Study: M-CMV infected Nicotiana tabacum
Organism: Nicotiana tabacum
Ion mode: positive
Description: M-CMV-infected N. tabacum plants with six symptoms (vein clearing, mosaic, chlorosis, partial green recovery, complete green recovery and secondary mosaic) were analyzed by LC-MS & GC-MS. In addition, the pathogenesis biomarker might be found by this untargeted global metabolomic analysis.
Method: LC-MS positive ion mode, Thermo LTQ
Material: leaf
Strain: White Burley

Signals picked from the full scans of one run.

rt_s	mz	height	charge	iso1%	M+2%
263	377.3	2.4e4	-	-	-
263	220.1	1.9e4	-	-	-
263	490.3	9.6e3	1	52	-
264	303.5	2.7e4	-	-	-
264	428.2	1.5e4	-	-	-
264	587.5	1.4e4	-	-	-
264	492.4	1.1e4	-	-	-
264	429.3	8.4e3	-	-	-
265	385.3	1.5e4	-	-	-
265	502.2	9.3e3	-	-	-
265	382.4	1.0e4	-	-	-
266	358.4	1.4e4	-	-	-
266	387.5	1.0e4	-	-	-
266	92.2	1.5e4	-	-	-
267	829.6	5.2e4	1	49	19
267	967.3	1.5e4	1	65	-
268	407.4	3.6e4	1	42	-
268	483.2	2.1e4	-	-	-
268	268.1	2.0e4	-	-	-
268	448.3	1.6e4	-	-	-
268	256.2	1.5e4	-	-	-
268	324.2	1.3e4	-	-	-
268	472.4	8.6e3	-	-	-
268	124.0	3.6e4	-	-	-
268	374.2	3.6e4	1	37	21
268	226.1	3.1e4	-	-	-
268	90.1	2.2e4	-	-	-
268	222.2	2.1e4	-	-	-
268	85.0	2.0e4	-	-	-
268	379.3	1.5e4	-	-	-
268	148.1	1.4e4	-	-	-
268	330.2	1.3e4	-	-	-
268	221.2	1.0e4	-	-	-
268	535.6	8.5e3	-	-	-
269	346.1	2.0e4	-	-	-
269	976.6	1.6e4	1	86	-
269	329.3	1.3e4	-	-	-
269	446.3	1.0e4	-	-	-
269	953.8	1.9e4	-	-	-
269	328.3	1.6e4	-	-	-
269	98.9	1.5e4	-	-	-
269	433.4	1.5e4	1	47	-
269	480.4	1.4e4	-	-	-
269	351.4	1.2e4	-	-	-
269	389.4	1.1e4	-	-	-
270	598.2	4.1e4	1	30	-
270	603.5	1.9e4	1	35	-
270	626.6	1.7e4	-	-	-
270	639.4	1.1e4	-	-	-
270	308.4	9.6e3	-	-	-
270	452.4	8.9e3	-	-	-
270	637.5	2.2e4	-	-	-
270	638.5	1.7e4	-	-	-
270	307.3	1.5e4	-	-	-
270	465.3	1.2e4	-	-	-
270	363.4	5.2e4	1	23	-
270	313.3	3.0e4	-	-	-
270	306.2	1.4e4	-	-	-
270	361.3	1.4e4	-	-	-
270	323.2	1.4e4	-	-	-
270	273.2	1.4e4	-	-	-
270	331.3	1.3e4	-	-	-
270	314.3	1.2e4	-	-	-
270	258.2	1.1e4	-	-	-
271	305.3	3.8e4	-	-	-
271	348.4	2.7e4	-	-	-
271	546.6	1.7e4	-	-	-
271	385.3	1.6e4	-	-	-
271	349.3	1.2e4	-	-	-
271	360.2	1.1e4	-	-	-
271	547.6	1.0e4	1	37	-
271	525.5	1.4e4	-	-	-
271	340.3	1.1e4	-	-	-
271	339.4	9.0e3	-	-	-
271	578.7	8.9e3	-	-	-
272	523.4	3.0e4	-	-	-
272	524.5	2.3e4	-	-	-
272	220.1	1.9e4	-	-	-
272	162.2	1.6e4	-	-	-
272	296.1	1.6e4	-	-	-
272	522.4	1.4e4	-	-	-
272	545.5	9.1e3	-	-	-
272	398.5	8.9e3	-	-	-
272	435.3	8.5e3	-	-	-
273	230.2	3.8e4	-	-	-
273	157.1	3.7e4	-	-	-
273	88.1	3.0e4	-	-	-
273	116.0	2.8e4	-	-	-
273	574.3	2.6e4	1	34	-
273	402.5	2.2e4	-	-	-
273	579.4	1.8e4	1	45	30
273	252.3	1.5e4	-	-	-
273	107.0	1.4e4	-	-	-
273	729.5	1.0e4	-	-	-
273	537.3	9.0e3	-	-	-
273	420.3	4.1e4	1	26	12
273	379.3	3.5e4	-	-	-
273	295.4	1.8e4	-	-	-
273	179.4	1.7e4	-	-	-
273	496.3	1.4e4	-	-	-
273	728.5	1.1e4	-	-	-
273	501.5	9.9e3	-	-	-
273	583.5	9.5e3	-	-	-
274	881.9	9.6e3	-	-	-
274	845.5	9.2e3	1	77	-
274	823.4	2.9e4	1	46	-
274	728.0	8.6e3	-	-	-
274	453.4	5.1e4	1	32	16
274	927.5	2.3e4	-	-	-
275	393.6	3.6e4	-	-	-
275	377.2	1.6e4	1	32	-
275	214.2	2.8e4	-	-	-
275	312.3	1.3e4	-	-	-
276	520.2	8.5e3	-	-	-
276	288.1	5.0e4	1	31	26
276	293.3	4.8e4	1	27	-
276	272.2	1.3e4	-	-	-
276	463.4	9.6e3	-	-	-
276	827.5	3.1e4	1	48	-
276	509.3	1.4e4	-	-	-
276	462.4	1.3e4	-	-	-
276	803.5	1.0e4	-	-	-
276	277.3	9.7e3	-	-	-
277	86.3	2.1e4	-	-	-
277	438.2	1.4e4	-	-	-
277	850.1	1.1e4	-	-	-
277	510.4	9.9e3	-	-	-
277	442.2	9.2e3	-	-	-
277	406.4	8.4e3	-	-	-
277	794.2	5.0e4	-	-	-
277	298.6	2.4e4	-	-	-
277	254.2	2.0e4	-	-	-
277	247.2	1.6e4	-	-	-
277	311.2	1.4e4	-	-	-
277	343.2	1.3e4	-	-	-
277	340.2	1.3e4	-	-	-
278	432.8	5.0e4	-	-	-
278	794.9	4.9e4	-	-	-
278	268.1	4.1e4	-	-	-
278	134.2	2.5e4	-	-	-
278	296.2	2.4e4	-	-	-
278	371.2	2.0e4	-	-	-
278	240.2	1.8e4	-	-	-
278	509.1	1.4e4	-	-	-
278	440.6	1.1e4	-	-	-
278	342.2	1.0e4	-	-	-
278	370.3	9.8e3	-	-	-
278	386.3	1.5e4	-	-	-
278	489.6	4.0e4	-	-	-
278	473.4	2.8e4	-	-	-
278	238.2	1.2e4	-	-	-
278	466.6	8.6e3	-	-	-
279	391.1	4.8e4	-	-	-
279	388.3	4.5e4	-	-	-
279	395.4	3.3e4	1	37	23
279	326.3	2.7e4	-	-	-
279	373.3	2.6e4	-	-	-
279	372.1	2.5e4	-	-	-
279	327.4	2.3e4	-	-	-
279	220.1	1.8e4	-	-	-
279	393.3	1.7e4	-	-	-
279	387.3	1.5e4	-	-	-
279	328.3	1.1e4	-	-	-
279	381.3	9.4e3	-	-	-
279	376.2	9.3e3	-	-	-
279	580.2	8.9e3	-	-	-
279	325.3	1.9e4	-	-	-
279	273.3	1.6e4	-	-	-
279	218.1	1.5e4	-	-	-
279	585.5	9.8e3	-	-	-
279	320.3	9.8e3	-	-	-
279	636.3	8.7e3	-	-	-
280	256.1	2.7e4	-	-	-
280	261.2	1.6e4	-	-	-
280	284.3	1.4e4	-	-	-
280	192.1	1.3e4	-	-	-
280	539.2	1.0e4	-	-	-
280	269.3	5.2e4	-	-	-
280	337.4	4.2e4	-	-	-
280	316.3	4.2e4	1	26	-
280	313.4	4.1e4	-	-	-
280	333.1	3.8e4	1	29	-
280	426.3	3.7e4	-	-	-
280	278.5	2.6e4	-	-	-
280	270.3	2.3e4	-	-	-
280	795.2	2.1e4	-	-	-
280	338.3	1.7e4	-	-	-
280	335.3	1.6e4	-	-	-
280	194.1	1.5e4	-	-	-
280	257.1	1.5e4	-	-	-
280	358.3	1.4e4	-	-	-
280	143.1	1.3e4	-	-	-
280	441.4	9.7e3	-	-	-
280	324.3	9.0e3	-	-	-
280	462.3	8.8e3	-	-	-
281	330.4	4.3e4	-	-	-
281	286.4	2.0e4	-	-	-
281	431.4	1.4e4	-	-	-
281	267.3	1.4e4	-	-	-
281	322.3	1.2e4	-	-	-
